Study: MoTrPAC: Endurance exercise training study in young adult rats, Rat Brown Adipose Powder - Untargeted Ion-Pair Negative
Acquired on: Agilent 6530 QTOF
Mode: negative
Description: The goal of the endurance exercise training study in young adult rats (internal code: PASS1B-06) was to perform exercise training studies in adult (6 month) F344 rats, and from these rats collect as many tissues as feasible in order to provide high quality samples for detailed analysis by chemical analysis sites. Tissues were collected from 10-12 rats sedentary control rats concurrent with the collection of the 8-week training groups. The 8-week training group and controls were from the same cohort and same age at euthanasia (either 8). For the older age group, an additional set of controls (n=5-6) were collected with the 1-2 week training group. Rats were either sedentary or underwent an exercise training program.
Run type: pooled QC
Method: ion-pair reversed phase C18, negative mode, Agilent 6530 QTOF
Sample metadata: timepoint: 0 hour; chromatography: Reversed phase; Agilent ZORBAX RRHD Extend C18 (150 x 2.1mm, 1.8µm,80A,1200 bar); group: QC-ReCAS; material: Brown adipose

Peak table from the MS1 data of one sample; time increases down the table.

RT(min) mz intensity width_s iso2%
6.65 493.113 2.9e3 7 -
6.65 337.025 2.6e3 5 -
6.65 649.068 2.5e3 6 -
6.65 527.074 2.4e3 8 -
6.65 394.966 2.0e3 16 -
6.65 119.947 1.9e3 5 -
6.67 525.079 7.6e3 7 -
6.67 96.970 7.5e3 12 -
6.67 367.088 7.1e3 7 -
6.67 307.068 5.4e3 6 -
6.67 461.046 5.1e3 7 -
6.67 94.925 4.8e3 7 -
6.67 323.040 4.7e3 6 -
6.67 505.140 4.7e3 5 -
6.67 407.173 4.4e3 4 -
6.67 587.143 4.1e3 6 -
6.67 263.036 3.9e3 6 -
6.67 567.067 3.7e3 7 -
6.67 485.071 3.7e3 4 -
6.67 225.064 3.7e3 7 -
6.67 507.135 3.7e3 5 -
6.67 342.999 3.6e3 4 -
6.67 473.085 3.5e3 5 -
6.67 315.096 3.4e3 6 -
6.67 409.166 3.0e3 5 -
6.67 511.156 3.0e3 4 -
6.67 391.081 3.0e3 5 -
6.67 561.050 2.9e3 5 -
6.67 519.058 2.7e3 7 -
6.67 421.015 2.7e3 5 -
6.67 383.045 2.7e3 5 -
6.67 607.080 2.7e3 8 -
6.67 321.017 2.6e3 8 -
6.67 405.043 2.5e3 5 -
6.67 389.070 2.4e3 5 -
6.67 589.137 2.4e3 5 -
6.67 116.051 2.2e3 6 -
6.67 481.094 2.2e3 4 -
6.67 427.029 2.2e3 9 -
6.67 148.980 2.1e3 17 -
6.67 345.023 2.1e3 11 -
6.67 621.029 1.9e3 5 -
6.69 449.091 6.1e3 7 -
6.69 487.101 4.0e3 7 -
6.69 425.038 4.0e3 7 -
6.69 543.050 2.8e3 6 -
6.69 399.025 2.8e3 6 -
6.69 402.976 2.1e3 18 -
6.69 325.034 1.9e3 6 -
6.69 429.014 1.8e3 9 -
6.70 329.112 4.7e3 5 -
6.70 405.097 3.3e3 5 -
6.70 469.026 3.0e3 10 -
6.70 369.082 2.4e3 7 -
6.70 546.994 2.0e3 6 -
6.72 259.022 4.4e3 24 -
6.72 460.975 1.8e3 10 -
6.74 397.079 5.5e3 5 -
6.74 216.854 2.6e3 24 -
6.74 114.934 2.2e3 20 -
6.74 419.059 2.1e3 5 -
6.74 414.953 1.8e3 9 -
6.75 431.038 3.9e3 6 -
6.75 422.956 3.8e3 7 -
6.75 520.993 2.7e3 23 -
6.75 392.928 2.5e3 8 -
6.75 486.036 2.2e3 7 -
6.77 438.996 5.9e3 11 -
6.77 408.968 4.5e3 6 -
6.77 290.965 4.4e3 7 -
6.77 288.943 4.2e3 5 -
6.77 310.925 4.0e3 8 -
6.77 420.924 3.1e3 4 -
6.77 398.942 3.1e3 6 -
6.77 486.908 2.9e3 7 -
6.77 508.968 2.9e3 7 -
6.77 490.967 2.6e3 5 -
6.77 731.010 2.4e3 7 -
6.77 752.991 2.3e3 8 -
6.77 228.965 2.3e3 8 -
6.77 326.933 2.2e3 8 -
6.77 466.922 2.2e3 7 -
6.77 592.017 2.1e3 9 -
6.77 528.982 2.1e3 12 -
6.77 410.927 2.0e3 14 -
6.77 688.042 1.9e3 5 -
6.77 746.977 1.9e3 8 -
6.77 492.978 1.9e3 8 -
6.77 590.966 1.8e3 9 -
6.79 286.949 6.6e3 5 -
6.79 390.932 4.8e3 9 -
6.79 566.957 4.1e3 6 -
6.79 283.020 3.8e3 9 -
6.79 308.929 3.7e3 7 -
6.79 388.934 3.6e3 9 -
6.79 552.987 3.2e3 12 -
6.79 656.969 3.2e3 8 -
6.79 324.941 2.5e3 8 -
6.79 416.941 2.3e3 6 -
6.79 404.034 2.3e3 6 -
6.79 452.959 2.2e3 10 -
6.79 666.061 2.2e3 6 -
6.79 560.948 2.1e3 5 -
6.80 447.004 2.6e3 7 -
6.80 372.962 2.1e3 7 -
6.80 610.987 1.9e3 5 -
6.80 500.965 1.9e3 8 -
6.82 477.008 6.8e3 7 -
6.82 401.020 6.0e3 7 -
6.82 423.065 5.8e3 5 -
6.82 439.028 5.8e3 4 -
6.82 491.031 5.7e3 4 -
6.82 373.024 5.6e3 5 -
6.82 376.974 3.9e3 6 -
6.82 485.016 3.9e3 4 -
6.82 499.053 3.3e3 5 -
6.82 513.015 2.8e3 7 -
6.82 313.001 2.4e3 5 -
6.82 496.983 2.3e3 6 -
6.82 524.975 2.3e3 8 -
6.82 194.938 2.0e3 22 -
6.82 476.141 1.9e3 22 -
6.82 567.014 1.8e3 6 -
6.84 300.984 6.8e3 6 -
6.84 305.055 6.5e3 4 -
6.84 349.049 5.1e3 6 -
6.84 469.054 5.0e3 4 -
6.84 521.029 4.4e3 5 -
6.84 352.956 3.8e3 5 -
6.84 263.008 3.8e3 4 -
6.84 431.083 3.7e3 4 -
6.84 160.999 3.6e3 5 -
6.84 483.024 3.6e3 15 -
6.84 319.019 3.6e3 5 -
6.84 345.013 3.6e3 5 -
6.84 464.990 3.4e3 6 -
6.84 549.026 3.4e3 6 -
6.84 458.983 3.2e3 7 -
6.84 393.076 3.1e3 3 -
6.84 311.073 2.9e3 5 -
6.84 543.004 2.8e3 5 -
6.84 436.950 2.7e3 22 -
6.84 482.977 2.4e3 10 -
6.84 511.048 2.4e3 6 -
6.84 384.982 2.4e3 7 -
6.84 419.017 2.3e3 9 -
6.84 354.996 2.2e3 12 -
6.84 539.005 2.1e3 7 -
6.84 442.985 2.0e3 6 -
6.85 218.981 7.5e3 6 -
6.85 425.034 6.8e3 7 -
6.85 426.077 5.9e3 7 -
6.85 385.021 5.9e3 7 -
6.85 382.989 5.4e3 7 -
6.85 467.023 5.1e3 5 -
6.85 220.977 3.3e3 5 -
6.85 543.013 3.1e3 7 -
6.85 267.046 2.5e3 5 -
6.85 461.008 2.1e3 5 -
6.87 500.073 5.7e3 4 -
6.87 530.071 2.4e3 5 -
6.87 402.970 2.2e3 21 -
6.87 407.013 1.8e3 14 -
6.89 189.041 5.6e3 7 -
6.89 426.032 3.9e3 9 -
6.89 478.091 3.4e3 6 -
6.89 133.924 2.9e3 7 -
6.89 522.053 1.9e3 6 -
6.90 162.841 6.9e3 4 -
6.90 100.934 6.4e3 20 -
6.90 607.133 6.1e3 5 -
6.90 182.825 5.6e3 5 -
6.90 158.845 5.4e3 5 -
6.90 635.143 4.7e3 5 -
6.90 410.062 4.4e3 8 -
6.90 350.041 4.2e3 8 -
6.90 1001.919 3.9e3 6 -
6.90 999.921 3.8e3 6 -
6.90 508.030 3.6e3 6 -
6.90 409.983 3.4e3 4 -
6.90 407.989 2.9e3 4 -
6.90 458.038 2.9e3 18 -
6.90 429.966 2.8e3 4 -
6.90 480.019 2.8e3 19 -
6.90 432.044 2.3e3 8 -
6.90 431.964 2.3e3 4 -
6.90 128.950 1.9e3 57 -
6.90 325.992 1.8e3 8 -
6.92 486.044 6.2e3 8 -
6.92 401.958 4.9e3 7 -
6.92 403.956 4.1e3 7 -
6.92 629.114 3.7e3 6 -
6.92 406.003 3.2e3 7 -
6.92 272.089 2.6e3 6 -
6.92 143.913 2.4e3 5 -
6.92 361.996 2.2e3 5 -
6.92 141.914 2.2e3 6 -
6.92 651.101 2.0e3 5 -
6.92 391.055 1.8e3 4 -
6.94 163.896 3.6e3 7 -
6.94 399.979 3.2e3 31 -
6.94 448.015 1.9e3 7 -
6.95 166.018 4.7e3 6 -
6.95 165.894 4.4e3 6 -
6.95 464.054 3.6e3 9 -
6.95 562.024 2.7e3 10 -
6.95 601.105 2.0e3 10 -
6.97 476.963 2.5e3 15 -
6.97 568.043 2.2e3 10 -
6.97 288.120 1.8e3 5 -
6.99 358.008 2.5e3 9 -
6.99 458.926 2.2e3 11 -
7.00 390.933 2.3e3 7 -
7.00 296.972 2.1e3 10 -
7.02 454.961 2.7e3 7 -
7.02 446.097 2.0e3 8 -
7.02 452.925 1.9e3 11 -
7.04 416.981 7.1e3 36 -
7.04 300.010 3.3e3 40 -
7.04 350.110 3.0e3 4 -
7.04 372.959 3.0e3 9 -
7.04 290.958 2.8e3 6 -
7.04 534.922 2.1e3 30 -
7.05 456.995 5.3e3 55 -
7.05 522.969 5.1e3 34 -
7.05 382.013 3.4e3 57 -
7.05 368.153 3.4e3 19 -
7.05 258.992 3.3e3 34 -
7.05 376.924 2.5e3 18 -
7.05 442.971 2.4e3 18 -
7.05 446.969 1.9e3 10 -
7.05 378.905 1.8e3 12 -
7.07 600.951 3.0e3 25 -
7.07 510.936 2.5e3 17 -
7.07 173.014 2.4e3 38 -
7.07 492.939 2.0e3 20 -
7.07 164.889 1.9e3 26 -
7.07 158.940 1.7e3 22 -
7.09 434.951 4.8e3 36 -
7.09 522.964 4.5e3 10 -
7.09 604.972 3.3e3 16 -
7.09 574.954 2.5e3 22 -
7.09 616.940 2.0e3 17 -
7.09 564.966 2.0e3 19 -
7.09 242.964 2.0e3 14 -
7.09 638.964 1.8e3 8 -
7.10 400.979 5.8e3 37 -
7.10 176.988 5.2e3 17 -
7.10 662.989 2.8e3 16 -
7.10 235.979 2.3e3 19 -
7.10 311.014 2.3e3 13 -
7.10 216.854 1.9e3 19 -
7.12 236.972 6.9e3 38 -
7.12 482.983 5.1e3 37 -
7.12 358.948 4.7e3 20 -
7.12 392.966 4.6e3 37 -
7.12 556.970 4.4e3 49 -
7.12 622.973 4.3e3 15 -
7.12 282.958 3.4e3 16 -
7.12 408.984 2.7e3 17 -
7.12 352.947 2.5e3 16 -
7.12 296.900 2.5e3 17 -
7.12 576.933 2.3e3 22 -
7.12 572.988 2.0e3 18 -
7.12 238.971 2.0e3 6 -
7.14 210.930 2.2e3 29 -
7.14 465.988 2.0e3 22 -
7.14 366.994 1.9e3 10 -
7.14 592.940 1.9e3 30 -
7.15 580.986 6.5e3 17 -
7.15 516.956 6.3e3 36 56
7.15 474.968 5.8e3 57 -
7.15 318.975 3.4e3 30 -
7.15 394.961 2.2e3 19 -
7.17 566.971 2.4e3 21 -
7.17 664.964 2.0e3 32 -
7.19 957.970 7.4e3 6 -
7.19 476.962 2.9e3 39 -
7.19 277.181 2.2e3 46 -
7.20 778.037 2.2e3 5 -
7.20 229.012 2.2e3 14 -
7.20 603.045 2.1e3 5 -
7.20 201.907 2.0e3 44 -
7.20 651.133 2.0e3 6 -
7.20 829.081 1.8e3 8 -
7.20 300.983 1.8e3 32 -
7.20 963.154 1.8e3 5 -
7.22 1015.637 6.8e3 5 -
7.22 698.078 5.6e3 6 44
7.22 782.059 5.4e3 7 -
7.22 576.031 5.1e3 7 -
7.22 802.028 5.0e3 7 -
7.22 601.078 4.7e3 6 -
7.22 638.022 4.4e3 7 -
7.22 673.095 3.6e3 6 -
7.22 932.632 3.1e3 4 -
7.22 800.025 3.0e3 7 -
7.22 1012.629 3.0e3 5 -
7.22 820.089 2.8e3 9 -
7.22 655.993 2.6e3 9 -
7.22 924.075 2.6e3 6 -
7.22 766.085 2.5e3 7 -
7.22 892.119 2.3e3 4 -
7.22 1026.626 2.3e3 5 -
7.22 559.024 2.3e3 6 -
7.22 834.116 2.2e3 6 -
7.22 962.593 2.1e3 4 -
7.22 808.043 2.1e3 6 -
7.22 578.027 2.1e3 6 -
7.22 804.043 2.1e3 6 -
7.22 730.087 2.1e3 5 -
7.22 1023.620 2.0e3 5 -
7.22 880.029 1.9e3 6 -
7.24 726.042 6.5e3 7 -
7.24 119.948 5.0e3 14 -
7.24 954.615 4.2e3 5 -
7.24 842.071 2.8e3 8 -
7.24 826.108 2.0e3 7 -
7.24 816.035 2.0e3 6 -
7.24 882.020 1.8e3 5 -
7.25 334.978 3.6e3 36 -
7.27 540.969 4.3e3 39 -
7.27 442.967 2.5e3 12 -
7.27 438.975 1.9e3 11 -
7.27 121.945 1.8e3 10 -
7.29 358.956 3.3e3 6 -
7.29 680.961 3.0e3 19 -
7.29 388.031 1.9e3 14 -
7.30 464.015 2.3e3 30 -
7.30 458.964 2.2e3 11 -
7.32 425.973 5.2e3 15 -
7.32 501.959 3.2e3 15 -
7.32 589.978 2.4e3 13 -
7.34 507.976 4.1e3 13 -
7.34 301.982 3.9e3 11 -
7.34 519.934 2.2e3 9 -
7.34 510.946 2.2e3 13 -
7.34 601.938 2.0e3 15 -
7.34 225.996 1.9e3 9 -
7.35 383.984 4.5e3 13 -
7.35 483.963 3.0e3 13 -
7.35 401.959 2.5e3 9 -
7.35 419.957 1.8e3 16 -
7.35 472.003 1.8e3 13 -
7.37 407.023 3.8e3 8 -
7.37 343.971 3.7e3 14 -
7.37 404.048 3.6e3 11 -
7.37 222.954 2.9e3 6 -
7.37 390.002 2.7e3 13 -
7.37 319.955 2.4e3 15 -
7.37 645.097 2.0e3 5 -
7.37 583.961 1.9e3 14 -
7.37 565.968 1.8e3 7 -
7.39 426.029 2.9e3 11 -
7.39 465.987 2.5e3 14 -
7.39 319.958 2.4e3 13 -
7.39 421.971 2.1e3 10 -
7.39 443.945 2.1e3 11 -
7.39 543.946 1.9e3 9 -
7.40 429.014 3.1e3 17 -
7.40 318.978 3.1e3 27 -
7.40 344.028 2.3e3 8 -
7.42 511.018 3.9e3 11 -
7.42 538.998 3.0e3 37 -
7.42 484.978 2.3e3 6 -
7.42 704.975 2.2e3 32 -
7.42 374.930 2.2e3 34 -
7.42 582.963 2.0e3 15 -
7.42 621.002 1.9e3 10 -
7.44 628.992 3.1e3 8 -
7.44 558.961 2.6e3 22 -
7.44 722.954 2.0e3 8 -
7.44 478.977 1.9e3 4 -
7.44 588.007 1.8e3 34 -
7.45 440.969 7.2e3 9 -
7.45 598.958 5.4e3 35 -
7.45 469.030 5.4e3 8 -
7.45 546.989 3.9e3 14 -
7.45 662.988 3.4e3 13 -
7.45 669.007 2.6e3 13 -
7.45 627.013 1.8e3 7 -
7.47 347.013 5.6e3 9 -
7.47 223.021 4.5e3 13 -
7.47 310.203 2.6e3 55 -
7.47 119.036 2.6e3 45 -
7.47 277.029 2.0e3 23 -
7.47 446.963 1.9e3 16 -
7.47 576.941 1.9e3 32 -
7.47 551.032 1.8e3 9 -
7.50 524.974 4.0e3 18 -
7.50 560.944 2.6e3 21 -
7.50 513.018 2.6e3 7 -
7.50 590.972 2.3e3 17 -
7.50 566.969 2.0e3 26 -
7.52 425.000 7.5e3 8 -
7.52 466.990 6.5e3 8 -
7.52 342.997 6.4e3 7 -
7.52 442.973 5.7e3 9 -
7.52 349.013 5.6e3 7 -
7.52 431.016 5.2e3 8 -
